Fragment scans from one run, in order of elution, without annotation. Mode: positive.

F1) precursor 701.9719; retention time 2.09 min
productMz=403.0340 height=12.65
productMz=413.9781 height=12.30
productMz=489.1442 height=11.28
productMz=562.0076 height=9.91
productMz=591.9242 height=13.33
productMz=602.0229 height=52.49
productMz=644.0100 height=100.00
productMz=645.0318 height=24.78
productMz=657.9657 height=15.21
productMz=665.9952 height=10.77

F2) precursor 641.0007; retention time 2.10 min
productMz=220.9366 height=9.58
productMz=266.9855 height=9.31
productMz=311.0002 height=10.25
productMz=494.1909 height=9.58
productMz=540.0018 height=15.78
productMz=579.8710 height=8.64
productMz=582.0252 height=16.87
productMz=602.0189 height=100.00
productMz=602.2047 height=13.77
productMz=603.0263 height=12.95

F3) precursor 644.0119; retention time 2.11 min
productMz=329.9699 height=11.41
productMz=393.9157 height=9.04
productMz=393.9745 height=11.64
productMz=518.0103 height=10.51
productMz=540.0039 height=17.07
productMz=562.0036 height=10.85
productMz=582.0248 height=12.54
productMz=602.0266 height=39.43
productMz=639.9946 height=19.78
productMz=644.0090 height=100.00

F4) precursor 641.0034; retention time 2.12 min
productMz=201.0657 height=6.39
productMz=353.9549 height=5.86
productMz=357.0938 height=5.55
productMz=540.0171 height=11.34
productMz=543.2927 height=6.62
productMz=602.0208 height=100.00
productMz=603.0283 height=12.71
productMz=619.9031 height=6.54
productMz=623.2681 height=5.48
productMz=641.0084 height=8.91

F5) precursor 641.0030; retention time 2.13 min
productMz=338.9993 height=5.78
productMz=430.6921 height=6.43
productMz=496.8101 height=8.44
productMz=538.0181 height=9.00
productMz=582.0008 height=18.07
productMz=602.0204 height=100.00
productMz=603.0316 height=11.65
productMz=622.0248 height=9.16
productMz=631.0054 height=5.78
productMz=637.9617 height=14.45

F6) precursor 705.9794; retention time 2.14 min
productMz=205.0006 height=14.80
productMz=303.1840 height=12.45
productMz=601.9467 height=13.36
productMz=602.0244 height=80.83
productMz=620.9653 height=12.45
productMz=622.0449 height=17.87
productMz=644.0123 height=100.00
productMz=645.0161 height=31.05
productMz=680.0639 height=16.97
productMz=685.9530 height=16.42

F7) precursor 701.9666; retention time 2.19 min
productMz=239.0848 height=12.62
productMz=310.7729 height=10.72
productMz=531.7355 height=10.57
productMz=540.9995 height=11.99
productMz=582.0351 height=11.67
productMz=602.0142 height=23.82
productMz=603.0049 height=11.36
productMz=622.0524 height=9.47
productMz=644.0137 height=100.00
productMz=645.0187 height=7.89

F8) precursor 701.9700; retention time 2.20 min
productMz=359.1891 height=12.56
productMz=367.1364 height=12.56
productMz=442.8345 height=9.38
productMz=450.1164 height=9.88
productMz=455.9859 height=12.73
productMz=502.7518 height=9.38
productMz=537.2443 height=13.90
productMz=602.0031 height=27.12
productMz=644.0089 height=100.00
productMz=695.9352 height=9.05

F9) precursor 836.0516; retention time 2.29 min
productMz=194.8626 height=5.87
productMz=214.9986 height=12.59
productMz=215.0243 height=100.00
productMz=216.0292 height=13.29
productMz=217.0144 height=5.09
productMz=478.9887 height=4.88
productMz=556.8026 height=5.80
productMz=673.7643 height=4.67
productMz=687.9681 height=5.02
productMz=705.9805 height=4.95

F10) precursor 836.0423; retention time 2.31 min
productMz=174.9893 height=4.84
productMz=196.8552 height=5.30
productMz=214.9635 height=4.67
productMz=215.0271 height=100.00
productMz=216.0273 height=17.55
productMz=217.0196 height=11.34
productMz=324.9214 height=5.13
productMz=499.4569 height=5.07
productMz=644.0272 height=5.81
productMz=645.0118 height=3.65

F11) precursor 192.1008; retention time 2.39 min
productMz=107.0477 height=9.63
productMz=107.0654 height=5.35
productMz=108.0798 height=8.25
productMz=134.0563 height=17.83
productMz=135.0620 height=3.62
productMz=149.0820 height=29.71
productMz=150.0875 height=29.86
productMz=175.0987 height=3.73
productMz=181.0698 height=3.66
productMz=192.0989 height=100.00

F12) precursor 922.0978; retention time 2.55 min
productMz=301.0297 height=8.31
productMz=301.0662 height=100.00
productMz=302.0734 height=8.22
productMz=303.0393 height=10.83
productMz=303.0722 height=6.45
productMz=424.4507 height=7.75
productMz=576.0126 height=6.45
productMz=635.1953 height=6.07
productMz=635.7456 height=6.45
productMz=801.9340 height=6.16

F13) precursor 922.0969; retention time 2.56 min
productMz=301.0363 height=6.48
productMz=301.0706 height=100.00
productMz=302.0742 height=12.51
productMz=304.9448 height=8.82
productMz=319.0733 height=7.29
productMz=561.4392 height=8.28
productMz=644.0244 height=7.56
productMz=705.0676 height=7.29
productMz=742.9072 height=6.93
productMz=777.8763 height=6.39

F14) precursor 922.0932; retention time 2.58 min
productMz=301.0708 height=100.00
productMz=302.0738 height=12.13
productMz=303.0406 height=5.23
productMz=336.7642 height=4.60
productMz=519.9136 height=7.24
productMz=615.0837 height=4.67
productMz=622.0391 height=5.09
productMz=637.4293 height=5.09
productMz=802.6609 height=5.02
productMz=804.8157 height=4.60

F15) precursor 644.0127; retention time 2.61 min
productMz=110.0723 height=8.98
productMz=288.0105 height=7.50
productMz=340.9675 height=7.75
productMz=460.8963 height=7.17
productMz=518.9993 height=12.52
productMz=582.0009 height=7.09
productMz=597.9662 height=8.81
productMz=602.0170 height=66.16
productMz=639.9579 height=13.34
productMz=644.0076 height=100.00

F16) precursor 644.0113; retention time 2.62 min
productMz=140.0698 height=12.09
productMz=269.9950 height=18.19
productMz=309.9507 height=16.20
productMz=324.2275 height=10.20
productMz=517.9944 height=14.72
productMz=538.0051 height=11.57
productMz=602.0264 height=100.00
productMz=603.0262 height=19.56
productMz=639.9774 height=10.94
productMz=644.0168 height=82.13

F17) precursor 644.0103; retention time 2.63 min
productMz=224.9783 height=9.83
productMz=398.9653 height=9.94
productMz=434.9776 height=8.67
productMz=517.9998 height=11.52
productMz=602.0257 height=70.95
productMz=603.0118 height=12.05
productMz=604.0311 height=12.57
productMz=639.9573 height=17.24
productMz=640.0661 height=9.20
productMz=644.0167 height=100.00

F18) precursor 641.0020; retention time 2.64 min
productMz=298.8853 height=4.89
productMz=455.9773 height=6.07
productMz=509.1372 height=5.22
productMz=518.0148 height=6.98
productMz=568.9625 height=4.57
productMz=602.0231 height=100.00
productMz=603.0343 height=8.74
productMz=622.0222 height=4.57
productMz=631.4977 height=4.70
productMz=640.9957 height=12.72

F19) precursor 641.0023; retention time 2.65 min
productMz=262.8524 height=6.09
productMz=455.9914 height=6.18
productMz=509.7534 height=6.09
productMz=517.9948 height=14.62
productMz=581.9942 height=8.70
productMz=582.0302 height=9.05
productMz=602.0214 height=100.00
productMz=603.0268 height=22.55
productMz=638.1536 height=10.10
productMz=640.9929 height=52.29

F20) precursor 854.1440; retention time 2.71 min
productMz=352.1591 height=11.72
productMz=516.8804 height=11.04
productMz=599.0183 height=11.55
productMz=606.9929 height=11.38
productMz=644.0149 height=100.00
productMz=644.0757 height=11.04
productMz=645.0004 height=11.04
productMz=646.0018 height=12.24
productMz=670.6951 height=11.72
productMz=779.9079 height=12.76

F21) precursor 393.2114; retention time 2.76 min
productMz=121.9878 height=8.24
productMz=142.9865 height=9.16
productMz=187.9397 height=8.65
productMz=204.8820 height=7.02
productMz=270.9802 height=7.32
productMz=271.9325 height=7.63
productMz=276.9876 height=6.82
productMz=313.9561 height=7.12
productMz=380.9804 height=8.75
productMz=393.2129 height=100.00

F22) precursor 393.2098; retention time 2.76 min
productMz=125.9898 height=9.91
productMz=149.0231 height=15.33
productMz=190.9580 height=10.38
productMz=224.9795 height=6.38
productMz=271.0136 height=7.81
productMz=271.9230 height=8.57
productMz=313.9374 height=6.95
productMz=331.9601 height=9.14
productMz=350.7863 height=9.14
productMz=393.2064 height=100.00

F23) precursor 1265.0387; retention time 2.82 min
productMz=226.9491 height=11.43
productMz=562.4031 height=10.97
productMz=601.8356 height=15.86
productMz=602.6240 height=11.28
productMz=622.3038 height=12.81
productMz=644.0071 height=100.00
productMz=645.0365 height=24.08
productMz=646.0213 height=14.48
productMz=816.8384 height=11.13
productMz=997.4108 height=10.67

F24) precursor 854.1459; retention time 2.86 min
productMz=125.0190 height=11.85
productMz=212.9167 height=11.85
productMz=232.0574 height=14.59
productMz=305.2425 height=13.22
productMz=408.7639 height=11.85
productMz=450.1992 height=15.95
productMz=567.8567 height=20.06
productMz=622.0253 height=21.42
productMz=644.0052 height=100.00
productMz=645.0153 height=22.19

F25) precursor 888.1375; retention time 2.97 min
productMz=267.1070 height=100.00
productMz=268.1057 height=12.20
productMz=269.1172 height=11.54
productMz=536.9136 height=10.21
productMz=622.0399 height=9.15
productMz=644.0128 height=94.14
productMz=645.0134 height=20.29
productMz=740.5725 height=9.55
productMz=782.6505 height=8.89
productMz=805.9012 height=11.27

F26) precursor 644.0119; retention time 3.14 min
productMz=198.9808 height=12.67
productMz=393.9679 height=11.54
productMz=520.0032 height=10.86
productMz=582.0094 height=28.74
productMz=602.0183 height=100.00
productMz=603.0280 height=11.08
productMz=618.9702 height=11.54
productMz=637.9711 height=15.61
productMz=642.4957 height=10.86
productMz=644.0042 height=67.87

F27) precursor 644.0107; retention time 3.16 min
productMz=290.9710 height=11.90
productMz=455.9897 height=13.64
productMz=456.1390 height=12.30
productMz=539.9958 height=11.49
productMz=542.0029 height=14.87
productMz=602.0184 height=93.85
productMz=603.0300 height=14.66
productMz=637.9592 height=13.54
productMz=637.9916 height=11.79
productMz=644.0037 height=100.00

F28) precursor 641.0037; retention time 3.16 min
productMz=367.7438 height=4.42
productMz=416.8325 height=4.42
productMz=460.4556 height=4.59
productMz=539.9996 height=7.06
productMz=540.0322 height=6.33
productMz=602.0187 height=100.00
productMz=603.0309 height=11.31
productMz=618.8306 height=4.48
productMz=622.0309 height=7.45
productMz=641.0065 height=14.16

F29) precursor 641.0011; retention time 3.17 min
productMz=318.9931 height=4.66
productMz=518.9979 height=6.85
productMz=522.5284 height=5.32
productMz=539.9920 height=7.89
productMz=575.8657 height=4.60
productMz=582.0120 height=6.30
productMz=602.0249 height=100.00
productMz=603.0413 height=6.19
productMz=637.9827 height=5.10
productMz=641.0046 height=8.65

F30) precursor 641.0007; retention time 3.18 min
productMz=215.1525 height=5.70
productMz=328.9922 height=5.06
productMz=401.7291 height=4.32
productMz=453.9922 height=4.62
productMz=518.0140 height=5.55
productMz=540.0073 height=7.27
productMz=592.0586 height=4.32
productMz=602.0211 height=100.00
productMz=603.0144 height=12.43
productMz=641.0038 height=18.52

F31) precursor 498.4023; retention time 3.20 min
productMz=100.1075 height=9.72
productMz=182.1503 height=15.80
productMz=209.1597 height=23.27
productMz=210.1485 height=18.84
productMz=227.1734 height=12.82
productMz=336.2210 height=15.60
productMz=435.3321 height=37.21
productMz=453.3430 height=100.00
productMz=454.3552 height=16.65
productMz=455.3503 height=15.14

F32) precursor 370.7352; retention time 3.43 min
productMz=133.0818 height=99.37
productMz=177.1105 height=63.67
productMz=231.9720 height=49.05
productMz=264.9119 height=56.05
productMz=280.9718 height=78.32
productMz=300.1028 height=48.41
productMz=317.9933 height=72.61
productMz=318.9983 height=63.67
productMz=329.9928 height=50.98
productMz=330.9860 height=100.00

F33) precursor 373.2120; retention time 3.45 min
productMz=95.0442 height=68.95
productMz=142.9746 height=67.24
productMz=207.0459 height=76.71
productMz=246.9667 height=83.64
productMz=270.9708 height=100.00
productMz=277.9675 height=94.82
productMz=279.9783 height=94.82
productMz=307.9846 height=87.94
productMz=310.9427 height=82.76
productMz=352.8990 height=81.88

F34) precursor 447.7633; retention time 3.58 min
productMz=133.0147 height=31.15
productMz=133.0854 height=32.61
productMz=168.1021 height=32.98
productMz=177.1102 height=100.00
productMz=244.1229 height=36.64
productMz=249.1148 height=32.24
productMz=284.1311 height=35.55
productMz=398.9214 height=37.38
productMz=425.2142 height=34.81
productMz=428.0608 height=32.24

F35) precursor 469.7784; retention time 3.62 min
productMz=102.0872 height=32.73
productMz=124.0806 height=37.07
productMz=133.0836 height=100.00
productMz=134.0931 height=34.89
productMz=144.0730 height=68.34
productMz=177.1146 height=45.81
productMz=239.1421 height=32.36
productMz=252.8385 height=29.80
productMz=321.9134 height=33.08
productMz=376.2061 height=25.81

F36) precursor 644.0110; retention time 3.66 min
productMz=290.0979 height=14.97
productMz=299.9906 height=11.28
productMz=310.9594 height=10.93
productMz=502.0128 height=10.93
productMz=562.0191 height=13.35
productMz=582.0108 height=28.54
productMz=602.0176 height=100.00
productMz=603.0116 height=14.04
productMz=619.9668 height=19.34
productMz=644.0092 height=66.06

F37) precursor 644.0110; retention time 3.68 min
productMz=187.9721 height=11.74
productMz=293.9216 height=11.99
productMz=332.9368 height=10.59
productMz=502.0191 height=11.22
productMz=518.0216 height=12.12
productMz=538.0641 height=14.03
productMz=602.0255 height=87.50
productMz=639.9715 height=12.62
productMz=640.0015 height=13.77
productMz=644.0123 height=100.00

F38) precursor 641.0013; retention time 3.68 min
productMz=221.1403 height=5.40
productMz=426.4214 height=5.95
productMz=432.3745 height=7.69
productMz=538.0073 height=11.10
productMz=602.0182 height=100.00
productMz=603.0293 height=26.49
productMz=619.9510 height=5.95
productMz=622.0345 height=7.32
productMz=638.7852 height=7.45
productMz=641.0052 height=24.44

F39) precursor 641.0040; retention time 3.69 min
productMz=177.1253 height=4.12
productMz=208.9655 height=3.97
productMz=307.2523 height=4.70
productMz=340.0052 height=4.36
productMz=468.8520 height=4.46
productMz=542.0232 height=5.62
productMz=602.0289 height=100.00
productMz=603.0244 height=9.93
productMz=605.0321 height=4.17
productMz=641.0095 height=7.12

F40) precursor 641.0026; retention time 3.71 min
productMz=210.1177 height=6.19
productMz=228.8955 height=7.09
productMz=393.9671 height=6.92
productMz=406.9797 height=5.68
productMz=488.1686 height=5.45
productMz=540.0220 height=5.51
productMz=602.0244 height=100.00
productMz=603.0251 height=15.21
productMz=604.0062 height=13.05
productMz=641.0070 height=11.58

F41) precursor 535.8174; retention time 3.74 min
productMz=133.0832 height=100.00
productMz=159.1015 height=39.09
productMz=177.1035 height=49.78
productMz=244.2410 height=40.00
productMz=265.1580 height=45.33
productMz=297.0037 height=41.78
productMz=309.1976 height=37.32
productMz=327.1987 height=41.78
productMz=362.0957 height=59.53
productMz=525.2914 height=39.53

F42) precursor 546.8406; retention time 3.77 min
productMz=133.0854 height=100.00
productMz=135.0842 height=15.05
productMz=175.0917 height=14.12
productMz=177.1124 height=11.19
productMz=265.9682 height=14.67
productMz=300.1274 height=12.66
productMz=390.9124 height=11.93
productMz=427.8784 height=12.29
productMz=429.9601 height=12.11
productMz=493.9945 height=27.34

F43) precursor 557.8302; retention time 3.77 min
productMz=133.0814 height=100.00
productMz=144.0736 height=29.79
productMz=149.9828 height=11.91
productMz=164.1016 height=15.42
productMz=175.0949 height=9.72
productMz=177.1124 height=18.26
productMz=178.1198 height=19.17
productMz=199.1219 height=16.06
productMz=391.1953 height=11.27
productMz=408.9754 height=11.79

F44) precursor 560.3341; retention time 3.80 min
productMz=97.9896 height=16.17
productMz=102.0647 height=32.01
productMz=133.0838 height=100.00
productMz=166.0852 height=16.33
productMz=177.0735 height=16.99
productMz=177.1092 height=36.30
productMz=178.1123 height=12.71
productMz=415.0501 height=17.32
productMz=438.8319 height=12.87
productMz=557.8019 height=39.94

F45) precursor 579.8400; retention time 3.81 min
productMz=133.0820 height=52.59
productMz=134.0846 height=51.27
productMz=144.0765 height=100.00
productMz=188.1009 height=59.62
productMz=221.1433 height=66.65
productMz=327.1523 height=53.22
productMz=479.2381 height=57.71
productMz=506.3323 height=63.48
productMz=517.3091 height=58.35
productMz=523.2718 height=100.00

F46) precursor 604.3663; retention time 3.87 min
productMz=102.0654 height=55.27
productMz=117.0851 height=33.81
productMz=124.0761 height=18.21
productMz=131.0699 height=17.41
productMz=133.0829 height=100.00
productMz=151.0961 height=18.82
productMz=155.0952 height=23.89
productMz=177.1113 height=28.15
productMz=180.1334 height=16.80
productMz=221.1459 height=24.90

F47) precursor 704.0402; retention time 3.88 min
productMz=256.0567 height=10.56
productMz=318.9518 height=10.41
productMz=382.8618 height=11.01
productMz=457.0323 height=9.80
productMz=530.1273 height=13.12
productMz=602.0309 height=23.54
productMz=644.0144 height=100.00
productMz=644.9504 height=9.20
productMz=645.0089 height=16.75
productMz=685.9835 height=12.82

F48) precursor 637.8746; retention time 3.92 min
productMz=166.0860 height=14.51
productMz=270.9740 height=9.95
productMz=280.9121 height=18.10
productMz=308.8165 height=8.51
productMz=434.8099 height=11.51
productMz=460.9757 height=8.63
productMz=517.9974 height=11.03
productMz=570.0042 height=8.99
productMz=572.0491 height=11.27
productMz=602.0241 height=100.00

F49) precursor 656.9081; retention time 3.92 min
productMz=124.0684 height=26.15
productMz=133.0832 height=100.00
productMz=134.0872 height=23.85
productMz=144.0722 height=16.96
productMz=161.0977 height=19.26
productMz=166.0859 height=17.49
productMz=175.0956 height=28.27
productMz=177.1085 height=27.03
productMz=221.1369 height=26.51
productMz=622.0132 height=17.31

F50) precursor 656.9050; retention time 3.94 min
productMz=133.0842 height=100.00
productMz=177.1128 height=18.51
productMz=221.1349 height=24.87
productMz=239.9269 height=14.51
productMz=243.1504 height=15.97
productMz=254.1374 height=16.33
productMz=260.9342 height=13.43
productMz=358.9029 height=15.43
productMz=372.9500 height=15.25
productMz=469.0546 height=15.97

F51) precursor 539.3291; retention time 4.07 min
productMz=117.0886 height=20.62
productMz=133.0817 height=100.00
productMz=146.0886 height=34.30
productMz=177.1116 height=85.74
productMz=188.1016 height=26.98
productMz=227.1040 height=19.26
productMz=244.8809 height=24.85
productMz=251.1050 height=16.38
productMz=307.0205 height=18.69
productMz=526.2826 height=18.12

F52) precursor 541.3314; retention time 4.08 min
productMz=102.0643 height=23.56
productMz=124.0780 height=17.07
productMz=131.0677 height=21.34
productMz=133.0848 height=100.00
productMz=177.1054 height=56.01
productMz=265.1613 height=13.17
productMz=276.9730 height=13.54
productMz=283.1628 height=16.14
productMz=346.8769 height=17.63
productMz=375.9541 height=14.66

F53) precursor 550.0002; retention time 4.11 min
productMz=102.0672 height=28.49
productMz=111.0710 height=17.52
productMz=113.0577 height=19.09
productMz=133.0844 height=100.00
productMz=166.0908 height=13.96
productMz=177.1083 height=17.66
productMz=229.1438 height=13.82
productMz=239.1608 height=13.82
productMz=446.8877 height=13.24
productMz=468.9629 height=13.39

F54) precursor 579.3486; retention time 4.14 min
productMz=102.0650 height=23.95
productMz=124.0804 height=22.46
productMz=131.0662 height=20.98
productMz=133.0837 height=100.00
productMz=155.0999 height=8.67
productMz=177.1096 height=37.52
productMz=222.1429 height=9.69
productMz=283.1122 height=9.69
productMz=474.7474 height=10.03
productMz=535.1808 height=10.03

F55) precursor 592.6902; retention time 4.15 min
productMz=102.0635 height=16.11
productMz=124.0795 height=48.14
productMz=133.0824 height=100.00
productMz=177.1120 height=45.97
productMz=178.1142 height=18.12
productMz=221.1410 height=29.20
productMz=237.1363 height=19.97
productMz=254.1464 height=23.16
productMz=438.0062 height=16.94
productMz=537.8005 height=17.44

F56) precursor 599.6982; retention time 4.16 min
productMz=117.0896 height=12.48
productMz=133.0822 height=100.00
productMz=146.0896 height=14.48
productMz=177.1123 height=29.35
productMz=210.1130 height=19.25
productMz=257.8246 height=15.00
productMz=313.1401 height=13.15
productMz=446.9294 height=22.18
productMz=511.6080 height=13.68
productMz=546.0663 height=13.01

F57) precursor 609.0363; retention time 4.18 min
productMz=124.0808 height=21.88
productMz=133.0845 height=100.00
productMz=177.1136 height=13.29
productMz=221.1377 height=11.91
productMz=307.1587 height=12.94
productMz=393.2137 height=13.40
productMz=435.2119 height=11.22
productMz=494.0075 height=10.08
productMz=558.0258 height=12.37
productMz=568.9697 height=10.88

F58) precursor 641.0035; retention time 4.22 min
productMz=102.0640 height=11.63
productMz=124.0761 height=9.68
productMz=133.0859 height=34.30
productMz=177.1074 height=16.71
productMz=187.0976 height=8.99
productMz=221.1398 height=8.99
productMz=582.0159 height=14.17
productMz=602.0248 height=100.00
productMz=603.0468 height=19.65
productMz=630.9918 height=9.48

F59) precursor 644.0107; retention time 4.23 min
productMz=133.0854 height=11.71
productMz=146.0896 height=18.58
productMz=171.0329 height=11.45
productMz=246.9049 height=15.27
productMz=477.9890 height=13.49
productMz=518.0219 height=11.96
productMz=542.0059 height=17.05
productMz=602.0217 height=75.20
productMz=603.0340 height=13.87
productMz=644.0107 height=100.00

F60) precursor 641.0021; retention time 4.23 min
productMz=133.0860 height=13.95
productMz=134.0882 height=8.40
productMz=155.0958 height=8.58
productMz=159.0884 height=8.92
productMz=332.9518 height=8.75
productMz=518.0034 height=9.88
productMz=540.0123 height=14.65
productMz=582.0058 height=17.85
productMz=602.0146 height=100.00
productMz=603.0347 height=12.30

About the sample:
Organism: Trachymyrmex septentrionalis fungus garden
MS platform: maXis
Run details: extract: dichloromethane-methanol 2:1; latitude and longitude as deposited: 34.92 N, 79.35 W; method: reverse phase C18, ESI positive, maXis Q-TOF; material: fungus garden
Project: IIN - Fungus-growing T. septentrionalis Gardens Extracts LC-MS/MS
